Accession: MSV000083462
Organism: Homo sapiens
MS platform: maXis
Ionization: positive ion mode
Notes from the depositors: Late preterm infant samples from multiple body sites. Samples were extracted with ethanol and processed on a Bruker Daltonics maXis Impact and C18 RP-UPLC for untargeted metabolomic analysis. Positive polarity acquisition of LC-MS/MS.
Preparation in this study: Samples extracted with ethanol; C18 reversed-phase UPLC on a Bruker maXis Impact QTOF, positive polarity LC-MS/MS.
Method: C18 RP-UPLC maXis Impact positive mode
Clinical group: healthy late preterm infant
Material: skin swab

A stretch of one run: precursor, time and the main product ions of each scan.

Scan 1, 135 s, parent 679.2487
	365.134:100
	337.104:83
	366.139:20
	338.109:14

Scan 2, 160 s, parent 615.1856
	337.103:100
	338.107:19
	301.072:14

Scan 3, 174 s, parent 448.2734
	265.143:100
	193.086:39
	266.146:37
	247.132:29
	175.074:22
	145.100:18
	159.117:16
	159.079:15
	187.111:14
	211.110:14
	248.136:14
	111.043:13
	189.092:12
	435.220:11
	217.121:11
	229.122:11
	155.107:10
	201.128:10
	147.080:9
	160.119:8
	194.089:8
	199.112:8
	133.065:7
	188.114:7
	267.145:6
	160.084:6
	161.095:6
	131.078:6
	123.079:6
	173.132:6
	119.085:6
	191.107:5
	158.071:5
	133.102:5
	177.127:5
	105.069:5

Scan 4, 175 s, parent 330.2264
	149.060:100
	105.034:31
	116.106:16
	150.065:8
	123.117:8
	211.075:5

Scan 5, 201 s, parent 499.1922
	499.192:100
	267.089:27
	181.048:25
	258.082:7
	371.113:6
	211.076:4
	133.067:4
	353.107:3
	177.009:3
	237.090:3
	249.078:3
	279.132:3
	186.063:3
	280.141:3
	253.125:3
	155.070:2
	225.087:2
	182.051:2
	297.147:2
	158.995:2
	325.092:2
	268.097:2
	281.146:2
	351.060:2
	228.066:1
	372.116:1
	107.049:1
	153.054:1
	140.045:1
	389.119:1
	496.692:1
	337.101:1
	497.201:1
	238.095:1
	335.089:1
	267.159:1

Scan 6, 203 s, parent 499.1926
	499.191:100
	181.048:40
	267.084:12
	267.157:8
	211.075:7
	371.111:6
	258.083:5
	107.046:4
	279.134:4
	182.052:4
	343.104:3
	325.095:3
	85.026:3
	253.126:3
	259.084:3
	155.072:3
	177.012:3
	199.074:3
	228.074:2
	151.040:2
	496.189:2
	123.044:2

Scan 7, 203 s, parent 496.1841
	279.136:100
	181.048:81
	267.089:45
	267.156:39
	133.064:33
	297.147:29
	280.139:19
	258.083:18
	237.090:18
	107.049:15
	253.121:14
	211.071:11
	325.093:11
	182.051:9
	371.105:9
	131.044:9
	225.091:9
	140.046:8
	151.037:7
	353.108:7
	132.057:7
	271.094:6
	155.070:6
	187.109:6
	249.075:6

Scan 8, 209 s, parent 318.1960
	167.033:100
	149.059:78
	150.063:68
	105.033:34
	165.019:24
	147.044:19
	168.036:17
	123.044:17
	106.040:12
	181.049:8
	165.055:7
	89.058:7
	229.072:7
	119.050:6
	133.086:5
	247.092:5

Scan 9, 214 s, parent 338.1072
	337.103:100
	338.106:26
	337.191:11

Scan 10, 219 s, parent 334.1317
	149.059:100
	105.033:24
	211.075:21
	327.094:11
	150.064:9
	237.093:8
	195.068:6
	311.058:5
	318.203:5
	279.136:4

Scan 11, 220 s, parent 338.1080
	338.104:100
	211.075:50
	318.204:42
	336.214:42
	325.076:29
	159.038:24
	141.051:22
	169.049:19

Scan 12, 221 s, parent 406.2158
	406.218:100
	403.706:14
	177.113:12
	403.206:9
	89.059:9
	233.075:8
	133.082:8
	149.059:7
	251.081:7
	196.085:5

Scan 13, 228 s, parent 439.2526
	233.077:100
	89.060:21
	437.251:11
	177.113:9
	133.086:7
	105.033:7
	437.220:6
	234.089:5
	285.114:5
	263.073:4

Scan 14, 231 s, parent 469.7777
	133.085:100
	467.263:62
	177.107:49
	89.057:46
	155.095:28
	139.040:26
	468.274:26
	233.077:22
	144.076:21

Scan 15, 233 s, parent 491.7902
	133.085:100
	177.113:68
	303.140:55
	489.261:52
	89.059:44
	221.143:35
	301.099:28
	233.083:28
	490.273:24
	179.069:23
	262.134:22
	284.132:22

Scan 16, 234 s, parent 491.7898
	89.059:100
	133.086:71
	489.262:41
	177.111:29
	303.140:23
	178.113:20
	167.071:19
	490.267:19
	124.077:18
	321.126:18
	144.074:17
	80.054:16
	215.024:16
	469.243:16
	102.068:15

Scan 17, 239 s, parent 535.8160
	133.086:100
	337.104:90
	177.112:51
	533.295:48
	277.096:32
	144.075:32
	347.168:27
	89.057:27
	80.054:25
	338.103:24
	221.138:23
	533.253:21
	259.085:19
	102.064:19
	333.061:17
	205.098:16

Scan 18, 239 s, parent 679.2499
	365.135:100
	337.105:53
	366.139:23
	338.108:11
	367.145:4

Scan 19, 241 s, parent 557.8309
	277.096:100
	133.085:94
	89.060:59
	259.085:58
	555.191:55
	177.109:45
	144.077:44
	221.136:34
	295.104:31
	371.079:29
	166.087:28
	278.100:26
	241.075:23
	389.092:21
	555.295:21
	337.102:20
	263.088:20

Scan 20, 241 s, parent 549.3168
	337.104:100
	338.110:21
	233.078:14
	133.085:12
	89.059:12
	339.108:5
	365.134:5
	177.109:4
	144.076:4

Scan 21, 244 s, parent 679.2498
	365.136:100
	337.105:49
	366.138:20
	338.108:11

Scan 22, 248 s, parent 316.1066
	149.059:100
	107.048:39
	105.033:31
	133.064:29
	150.063:12
	105.070:6

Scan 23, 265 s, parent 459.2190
	459.221:100
	397.222:13
	399.199:7
	399.078:4
	457.241:3
	233.081:3
	235.072:3
	441.199:3
	149.061:3
	137.059:3
	105.033:3

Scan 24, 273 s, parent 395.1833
	395.184:100
	320.140:18
	393.228:7
	149.060:6
	243.075:5

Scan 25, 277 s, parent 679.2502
	365.136:100
	337.105:58
	366.139:23
	338.108:15
	367.145:4

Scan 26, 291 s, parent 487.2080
	487.212:100
	320.135:14
	321.145:6
	223.068:6
	167.072:5
	485.317:5
	196.087:4

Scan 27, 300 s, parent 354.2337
	354.233:100
	247.086:46
	352.218:41
	229.074:18

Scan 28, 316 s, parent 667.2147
	337.105:100
	353.100:98
	609.250:26
	338.108:19
	549.234:14
	354.103:13
	227.145:9
	489.206:9
	610.257:7
	335.217:6
	353.231:5
	351.182:5
	169.101:5
	287.163:5

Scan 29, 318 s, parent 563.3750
	563.375:100
	561.345:9
	319.193:3
	447.271:3
	505.319:2
	337.100:2
	561.250:2

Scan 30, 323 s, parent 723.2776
	409.162:100
	410.166:23
	337.105:13
	411.172:4
